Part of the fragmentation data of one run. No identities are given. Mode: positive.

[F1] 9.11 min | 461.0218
333.0252/9189  361.9734/3457  364.9610/2732  364.9969/3147  366.0054/2212  379.9843/2449  383.0074/10000  384.0104/2281  395.0077/5996  461.0211/3545

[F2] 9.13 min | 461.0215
333.0247/8960  361.9738/3044  364.9603/2666  364.9959/2930  366.0036/1938  379.9841/2439  383.0069/10000  384.0110/2301  395.0073/6011  461.0212/3621

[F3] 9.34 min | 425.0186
139.0211/1205  167.0162/1400  181.0318/3552  215.0191/10000  216.0220/1316  276.0276/1742  332.0169/1721  363.9887/3679  379.0118/2947  425.0182/3860

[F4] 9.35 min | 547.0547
139.0210/848  157.1459/1868  167.0164/711  181.0318/2515  215.0193/10000  216.0224/1242  217.0165/623  227.2105/911  244.2145/5342  245.2171/748

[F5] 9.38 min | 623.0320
331.9540/2678  351.9609/2035  393.9709/3799  413.9767/3101  455.9885/2987  475.9940/3341  477.9900/4700  540.0066/6978  558.0162/2522  623.0322/10000

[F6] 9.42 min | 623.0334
331.9550/2634  393.9710/4135  413.9783/1930  415.9741/1999  455.9879/2548  475.9940/2676  477.9885/3862  540.0060/7676  558.0175/2780  623.0323/10000

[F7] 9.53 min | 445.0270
240.0149/1469  251.0846/2119  301.0664/1846  319.0091/1935  363.9889/1522  367.0127/3921  379.0127/10000  380.0147/1793  397.0229/2988  443.1672/3142

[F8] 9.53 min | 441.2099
213.0728/1196  216.0146/1343  240.0146/1418  251.0840/2986  268.0455/1635  284.0645/1084  301.0678/2151  379.0118/2595  425.1560/1182  441.2089/10000

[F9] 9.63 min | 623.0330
331.9553/2159  393.9703/3536  413.9776/2124  415.9721/2333  455.9861/3122  475.9950/2597  477.9907/3509  540.0070/6042  558.0165/3127  623.0317/10000

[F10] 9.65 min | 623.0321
289.9437/2020  331.9539/2451  393.9717/3235  413.9782/2672  415.9731/1979  475.9947/3324  477.9893/4412  540.0044/7002  558.0168/2994  623.0309/10000

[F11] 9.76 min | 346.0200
315.9728/533  330.9968/7461  331.9995/1257  332.9984/675  346.0203/10000

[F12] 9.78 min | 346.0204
299.0250/325  315.9734/850  330.9967/9102  332.0000/1459  332.9947/623  346.0202/10000

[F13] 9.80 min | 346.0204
299.0249/281  315.9733/972  330.9966/8350  331.9996/1312  332.9948/503  346.0200/10000

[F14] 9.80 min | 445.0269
215.0187/990  293.0302/1586  319.0090/2717  320.0149/1063  339.0175/3772  351.9890/1284  367.0121/10000  368.0149/2068  369.0113/892  379.0128/1321

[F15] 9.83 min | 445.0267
215.0187/927  293.0298/2043  319.0090/3225  320.0150/1333  339.0174/4778  351.9892/1746  367.0121/10000  368.0152/1843  369.0106/1074  379.0124/1226

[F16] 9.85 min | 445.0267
215.0189/952  293.0295/1863  319.0091/3022  320.0152/1257  339.0173/4656  351.9890/1763  367.0121/10000  368.0156/1943  369.0108/1098  379.0125/1233

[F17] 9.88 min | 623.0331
289.9417/2070  331.9534/3345  393.9700/4687  413.9783/2479  455.9864/3170  475.9940/2959  477.9896/4888  540.0069/8545  558.0163/2777  623.0312/10000

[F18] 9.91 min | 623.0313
289.9428/2074  331.9531/2786  393.9698/4073  413.9765/2635  455.9858/3097  475.9932/3689  477.9883/4229  540.0059/9257  558.0157/3510  623.0318/10000

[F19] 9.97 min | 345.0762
199.0248/3967  200.0282/612  211.9959/2896  213.0024/1013  227.0196/2394  245.9836/1807  261.0073/10000  262.0087/1265  263.0041/823  330.9992/582

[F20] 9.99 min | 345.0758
171.0297/637  199.0243/4141  211.9959/2598  213.0017/823  227.0195/2156  245.9837/1980  261.0070/10000  262.0104/1271  263.0029/811  296.0654/471

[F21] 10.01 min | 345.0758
199.0245/3508  211.9958/2666  213.0027/849  227.0194/1895  230.9966/560  245.9837/1769  261.0067/10000  262.0095/1238  263.0029/787  296.0646/690

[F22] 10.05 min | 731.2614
227.0192/764  261.0069/10000  262.0100/1293  263.0036/906  296.0649/1278  343.0592/738  345.0755/4473  346.0208/977  346.0803/677  347.0735/521

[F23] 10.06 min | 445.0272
239.0199/1121  293.0301/2703  319.0103/3242  320.0137/1284  339.0186/4355  351.9898/1776  367.0124/10000  368.0147/1626  369.0095/950  379.0118/1494

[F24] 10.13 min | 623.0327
331.9544/2703  393.9709/3933  413.9778/2216  415.9717/1865  455.9877/2122  475.9923/2473  477.9889/3475  540.0060/6639  558.0157/2371  623.0319/10000

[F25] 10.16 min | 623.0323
331.9527/2310  393.9699/3056  413.9749/1893  415.9717/1400  455.9874/2787  475.9930/2326  477.9898/3003  540.0065/8056  558.0192/2367  623.0312/10000

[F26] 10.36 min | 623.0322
331.9531/2055  393.9704/3290  413.9755/1900  415.9740/1884  455.9872/2666  475.9944/2343  477.9883/4032  540.0074/6625  558.0168/2500  623.0319/10000

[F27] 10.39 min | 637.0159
332.0158/2935  333.0246/7188  364.9976/2168  379.0134/2617  380.0200/3235  423.0023/10000  424.0077/3203  500.9970/2422  516.0182/4104  637.0123/2466

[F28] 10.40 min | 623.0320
289.9424/1668  331.9548/2266  393.9686/3298  413.9753/1658  455.9870/2194  475.9941/1686  477.9900/4254  540.0051/6607  558.0159/3230  623.0316/10000

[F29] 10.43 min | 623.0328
331.9539/2326  393.9712/3814  413.9781/2334  415.9724/2032  455.9872/2521  475.9955/2871  477.9897/2832  540.0071/7074  558.0155/2710  623.0309/10000

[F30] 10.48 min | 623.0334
331.9541/2169  351.9597/1740  393.9719/4067  413.9780/2135  455.9879/2616  475.9922/2461  477.9900/4086  540.0064/7663  558.0181/2008  623.0316/10000

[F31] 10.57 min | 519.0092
199.0240/2947  211.9961/1202  227.0194/1964  245.9834/956  261.0071/10000  262.0098/1362  263.0037/752  331.0145/441  409.9757/1026  471.0059/1252

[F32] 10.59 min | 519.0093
199.0248/2876  211.9966/1177  227.0193/2573  245.9835/1333  261.0070/10000  262.0103/1235  263.0039/837  409.9774/917  425.0008/450  471.0064/996

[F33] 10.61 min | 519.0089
199.0243/3347  211.9964/1725  213.0029/534  227.0195/2830  245.9842/1151  261.0072/10000  262.0103/1215  263.0037/682  409.9772/1133  471.0056/905

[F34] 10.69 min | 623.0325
331.9532/2966  351.9594/2443  393.9718/4547  413.9776/1872  455.9856/2847  475.9955/2851  477.9892/4003  540.0071/7424  558.0181/2685  623.0323/10000

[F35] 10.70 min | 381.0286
123.0431/1257  139.0203/700  167.0154/2085  215.0193/1083  290.0613/687  319.0101/867  332.0154/671  333.0256/1359  379.1532/811  381.0284/10000

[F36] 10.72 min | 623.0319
351.9602/2557  393.9713/4471  413.9774/2666  415.9733/2445  455.9863/2534  475.9925/2994  477.9882/4074  540.0062/7160  558.0177/2689  623.0303/10000

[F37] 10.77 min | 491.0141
199.0242/4683  211.9964/2062  227.0197/3291  245.9836/1849  261.0075/10000  382.9533/1396  410.9858/1669  413.0007/1766  425.0010/2306  443.0113/1572

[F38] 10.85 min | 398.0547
171.0290/463  199.0248/3679  211.9958/2212  213.0025/622  214.0103/452  227.0194/2251  245.9835/1461  261.0071/10000  262.0108/1121  263.0047/477

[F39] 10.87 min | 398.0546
199.0243/3684  211.9967/2327  213.0023/680  214.0109/544  227.0203/1943  245.9830/1444  261.0073/10000  262.0096/930  263.0046/752

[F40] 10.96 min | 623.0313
331.9555/2130  393.9703/4065  413.9759/2658  415.9718/1915  455.9881/2468  475.9932/2615  477.9896/3534  540.0073/7154  558.0152/2182  623.0320/10000

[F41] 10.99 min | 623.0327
289.9450/2066  393.9714/3631  413.9785/2464  415.9728/2064  455.9884/3230  475.9927/3275  477.9891/4506  540.0059/8615  558.0179/2856  623.0309/10000

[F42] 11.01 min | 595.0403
305.0312/685  306.0359/526  333.0249/4790  334.0302/1206  381.0278/10000  382.0300/1907  383.0241/1213

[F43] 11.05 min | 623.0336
281.0993/4120  367.1355/2793  393.9708/3631  413.9773/2653  455.9873/2480  475.9919/2807  477.9897/3283  540.0059/7139  558.0184/2661  623.0325/10000

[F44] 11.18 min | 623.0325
331.9540/1989  393.9707/3798  413.9774/2450  415.9734/1914  455.9881/3014  475.9941/3564  477.9898/4951  540.0072/10000  558.0178/3658  623.0339/3424

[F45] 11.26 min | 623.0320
331.9518/2108  393.9703/3651  413.9779/1950  415.9722/1875  455.9877/2784  475.9933/2250  477.9901/3281  540.0067/7705  558.0176/2216  623.0319/10000

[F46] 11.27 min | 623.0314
331.9540/1756  393.9702/3596  413.9745/2080  415.9727/1708  455.9889/2153  475.9928/2690  477.9910/2929  540.0040/6037  558.0172/2371  623.0328/10000

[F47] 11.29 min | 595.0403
193.0303/468  286.0292/623  305.0280/764  333.0248/4897  334.0298/1304  381.0277/10000  382.0302/1749  383.0241/1073

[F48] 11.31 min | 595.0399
193.0314/544  286.0295/685  305.0301/793  306.0363/583  333.0249/6035  334.0302/1356  335.0245/480  381.0280/10000  382.0312/1827  383.0264/1133

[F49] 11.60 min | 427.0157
331.0094/1572  332.0154/1421  348.9655/3352  349.9715/1251  363.9892/3276  364.9952/2117  379.0122/10000  380.0158/3086  381.0128/1142  427.0152/3872

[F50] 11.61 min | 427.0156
320.9707/1289  331.0092/1741  332.0160/1584  348.9659/4348  349.9719/1477  363.9890/4238  364.9958/2708  379.0120/10000  380.0173/3147  427.0153/3616

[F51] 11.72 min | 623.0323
331.9539/2512  351.9588/1920  393.9694/4108  413.9771/3056  455.9879/2394  475.9939/2628  477.9884/4422  540.0060/7331  558.0154/2567  623.0323/10000

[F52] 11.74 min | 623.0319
331.9548/2071  393.9725/3563  413.9792/2231  415.9720/2196  455.9868/2759  475.9943/2859  477.9913/4005  540.0062/6649  558.0173/2444  623.0311/10000

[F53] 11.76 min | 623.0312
289.9423/1901  331.9551/2666  393.9699/4934  415.9722/2250  455.9887/2762  475.9932/2926  477.9889/3941  540.0052/7525  558.0178/2740  623.0318/10000

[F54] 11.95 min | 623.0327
289.9435/2037  331.9529/1949  393.9716/3104  413.9774/2079  455.9859/2510  475.9929/2994  477.9904/3709  540.0047/7156  558.0168/2970  623.0327/10000

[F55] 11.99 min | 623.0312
331.9514/2794  393.9704/3859  413.9769/2147  415.9719/3094  455.9855/2187  475.9950/2850  477.9889/4559  540.0061/8258  558.0150/2757  623.0317/10000

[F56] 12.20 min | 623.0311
331.9528/2457  393.9702/4831  413.9754/2426  415.9738/2140  455.9865/2442  475.9919/3138  477.9901/4420  540.0076/8337  558.0168/3010  623.0321/10000

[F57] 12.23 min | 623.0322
331.9536/3535  393.9704/3682  413.9751/2286  415.9754/2504  455.9871/2594  475.9931/3653  477.9878/4778  540.0053/9447  558.0161/3083  623.0317/10000

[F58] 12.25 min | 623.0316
331.9540/2671  393.9700/4247  413.9760/1940  415.9734/1990  455.9877/3116  475.9931/3399  477.9895/3417  540.0051/7716  558.0170/2328  623.0316/10000

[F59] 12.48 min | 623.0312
331.9541/1973  393.9717/3736  413.9766/2142  415.9716/2356  455.9867/2431  475.9925/3155  477.9885/3956  540.0074/7350  558.0171/2898  623.0316/10000

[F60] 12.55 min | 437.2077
195.0119/2441  204.0171/1840  222.9914/1565  261.0426/2285  279.0537/2883  279.1061/2231  297.0643/3789  298.1311/2225  307.1369/7202  437.2074/10000

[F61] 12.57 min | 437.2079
195.0127/3025  204.0176/1700  222.9898/1404  261.0441/2512  279.0542/2529  279.1060/1678  297.0638/3728  298.1316/2186  307.1374/6392  437.2081/10000

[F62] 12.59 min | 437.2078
195.0130/2915  204.0181/1469  204.9800/1469  261.0436/2458  279.0543/2085  279.1053/2112  297.0640/3635  298.1336/2357  307.1378/5894  437.2082/10000

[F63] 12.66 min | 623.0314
289.9427/1986  331.9536/2987  393.9693/5025  413.9767/2473  455.9883/2839  475.9914/2256  477.9883/3686  540.0069/7730  558.0164/3117  623.0305/10000

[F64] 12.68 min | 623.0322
331.9561/2774  393.9720/3519  413.9774/2603  415.9740/2508  455.9886/2563  475.9940/2645  477.9892/3594  540.0059/7748  558.0174/2967  623.0326/10000

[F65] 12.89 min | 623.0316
331.9558/2554  351.9590/2073  393.9706/3345  413.9760/2880  455.9883/3142  475.9940/2744  477.9890/4151  540.0078/7895  558.0169/2778  623.0318/10000

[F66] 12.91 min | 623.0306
289.9430/2283  331.9533/2835  393.9691/4637  413.9761/3115  455.9874/3398  475.9933/2839  477.9888/4943  540.0065/8419  558.0146/3321  623.0320/10000

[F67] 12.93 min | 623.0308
289.9420/1972  331.9526/2054  393.9702/3812  413.9760/2650  455.9865/2599  475.9940/2652  477.9891/4072  540.0065/7522  558.0158/2381  623.0327/10000

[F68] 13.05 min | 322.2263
112.0278/1797  131.0007/3132  149.0114/1869  211.2055/1759  217.1277/2524  267.1624/1888  285.1750/1631  285.2403/1936  303.1845/1812  322.2259/10000

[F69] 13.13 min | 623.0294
321.2392/7679  322.2312/3157  325.2350/7933  393.9712/3423  413.9773/2278  475.9919/3253  477.9889/3731  540.0073/7087  558.0162/2750  623.0309/10000

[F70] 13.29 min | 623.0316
115.0858/2022  331.9542/3105  393.9696/4991  415.9736/2566  455.9873/2995  475.9937/2716  477.9893/4384  540.0062/8189  558.0179/2992  623.0311/10000

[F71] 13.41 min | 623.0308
331.9529/2600  393.9699/3533  413.9753/2192  415.9741/1895  455.9866/2573  475.9930/2491  477.9911/4548  540.0063/7026  558.0172/2669  623.0317/10000

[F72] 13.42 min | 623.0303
331.9530/2658  393.9697/4700  413.9758/2607  415.9726/2144  455.9879/3242  475.9942/3261  477.9894/3641  540.0061/8248  558.0177/2486  623.0310/10000

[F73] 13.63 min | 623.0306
331.9539/2123  393.9705/4066  413.9771/2046  415.9743/2391  455.9860/2538  475.9937/3375  477.9883/3807  540.0051/6738  558.0177/2869  623.0314/10000

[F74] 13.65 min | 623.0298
331.9538/2887  393.9701/3656  413.9786/2341  415.9733/1931  455.9873/3336  475.9928/2997  477.9881/5131  540.0067/8218  558.0146/2381  623.0297/10000

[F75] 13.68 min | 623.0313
331.9532/3101  393.9698/3311  413.9772/2976  415.9729/2604  455.9882/2396  475.9931/3537  477.9886/4291  540.0067/8063  558.0179/2656  623.0311/10000

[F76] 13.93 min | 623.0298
115.0864/2821  331.9532/2726  393.9694/4117  415.9725/2391  455.9860/3115  475.9942/2990  477.9908/4914  540.0069/7823  558.0165/2813  623.0316/10000

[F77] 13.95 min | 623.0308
115.0861/2269  331.9542/2426  393.9700/3508  415.9724/2159  455.9890/2171  475.9940/2957  477.9896/3699  540.0065/7247  558.0145/2582  623.0331/10000

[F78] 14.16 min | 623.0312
115.0865/2783  331.9535/2566  393.9699/4407  413.9777/2302  455.9872/2907  475.9951/2929  477.9894/3640  540.0058/7606  558.0169/2377  623.0321/10000

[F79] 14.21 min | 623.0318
115.0862/2658  331.9538/2571  393.9711/4214  413.9777/2688  455.9887/3033  475.9932/3728  477.9896/4272  540.0065/8908  558.0169/3319  623.0312/10000

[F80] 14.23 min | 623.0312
115.0862/2132  331.9540/2021  393.9711/3003  413.9773/1965  455.9885/2733  475.9938/2617  477.9895/3478  540.0066/7236  558.0176/3299  623.0313/10000

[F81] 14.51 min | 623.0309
115.0860/2911  331.9531/2722  393.9704/4155  413.9765/2481  455.9880/2656  475.9933/3107  477.9897/4544  540.0044/6538  558.0167/3316  623.0323/10000

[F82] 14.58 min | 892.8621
69.0328/502  155.0700/1277  889.8774/1276  892.8627/10000

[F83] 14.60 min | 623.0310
115.0862/3220  331.9551/1972  393.9724/3172  413.9796/2067  455.9882/2633  475.9932/3038  477.9889/3708  540.0054/6767  558.0165/2316  623.0316/10000

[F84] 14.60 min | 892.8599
69.0335/611  155.0696/1224  890.3815/1228  892.8621/10000

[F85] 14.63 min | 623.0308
289.9433/2018  331.9538/2759  393.9702/3800  413.9773/1935  455.9875/2112  475.9931/3061  477.9879/4219  540.0051/7256  558.0159/2734  623.0318/10000

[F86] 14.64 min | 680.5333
115.0866/284  231.1428/1163  350.2578/5615  350.7595/2421  351.2603/621  353.2659/10000  354.2693/2236  515.3958/2629  515.8976/1794  516.3994/584

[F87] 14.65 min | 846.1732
350.2578/10000  350.7592/4304  351.2599/1018  352.2536/276  359.2634/331  515.3958/3936  515.8974/2922  516.3982/1031  516.8990/250  680.5346/273

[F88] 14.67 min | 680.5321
231.1427/928  350.2578/5137  350.7596/2139  351.2605/511  353.2659/10000  354.2694/2235  387.2419/210  515.3956/2559  515.8971/1671  516.3985/607

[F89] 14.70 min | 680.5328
231.1420/1001  350.2578/5586  350.7594/2382  351.2610/574  353.2657/10000  354.2693/2136  515.3955/3000  515.8970/1927  516.3986/631

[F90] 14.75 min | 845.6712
350.2574/10000  350.7591/4026  351.2598/982  359.2630/338  515.3955/4470  515.8969/2820  516.3994/999  516.8974/269  680.5334/344  681.0394/231

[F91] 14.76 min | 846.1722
350.2574/10000  350.7594/4104  351.2606/1057  351.7621/223  359.2621/334  515.3959/4338  515.8970/2812  516.3984/1022  516.8990/302  680.5338/259

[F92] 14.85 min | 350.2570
95.0849/1310  112.0275/1979  131.0011/3752  149.0113/1249  239.2369/1976  295.1931/1945  313.2042/1987  313.2715/1974  331.2142/1718  350.2575/10000

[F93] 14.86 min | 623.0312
115.0861/2748  331.9538/2213  393.9689/3965  415.9729/2130  455.9887/2743  475.9933/3129  477.9892/3669  540.0072/5910  558.0159/2325  623.0304/10000

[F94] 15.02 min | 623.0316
115.0868/2965  331.9534/2147  393.9694/4088  413.9778/2400  455.9868/2065  475.9943/3063  477.9890/3994  540.0060/8172  558.0165/2995  623.0326/10000

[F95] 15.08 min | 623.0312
115.0857/3039  331.9549/2353  393.9699/4261  413.9761/2158  455.9887/2725  475.9942/2725  477.9910/3892  540.0055/7170  558.0173/2848  623.0328/10000

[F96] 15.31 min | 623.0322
115.0860/3677  331.9547/2391  393.9706/4359  413.9764/2776  455.9865/2179  475.9940/2907  477.9910/4669  540.0062/7359  558.0159/2218  623.0329/10000

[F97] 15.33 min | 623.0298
115.0857/3848  331.9541/3502  393.9700/4928  413.9766/2482  455.9871/3650  475.9932/4119  477.9881/4996  540.0067/8544  558.0160/3340  623.0310/10000

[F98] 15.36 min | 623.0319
115.0859/3152  331.9532/2477  393.9711/3786  415.9733/2209  455.9888/2426  475.9939/2805  477.9894/3330  540.0078/7563  558.0181/2583  623.0295/10000

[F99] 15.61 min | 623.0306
115.0859/2035  331.9541/2475  393.9711/3934  413.9747/2003  455.9864/2407  475.9923/2711  477.9890/4177  540.0065/6736  558.0180/2791  623.0317/10000

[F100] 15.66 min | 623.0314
115.0863/3340  351.9606/2756  393.9711/3940  415.9740/2488  455.9880/3223  475.9932/4497  477.9890/4787  540.0070/7946  558.0150/2619  623.0312/10000

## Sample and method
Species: Burkholderia cenocepacia
Instrument: impact II
Sample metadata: extract: ethyl acetate; genotype: hmgA mutant (pyomelanin-producing); method: positive mode, impact II; medium: M9 minimal medium; strain: K56-2
Dataset: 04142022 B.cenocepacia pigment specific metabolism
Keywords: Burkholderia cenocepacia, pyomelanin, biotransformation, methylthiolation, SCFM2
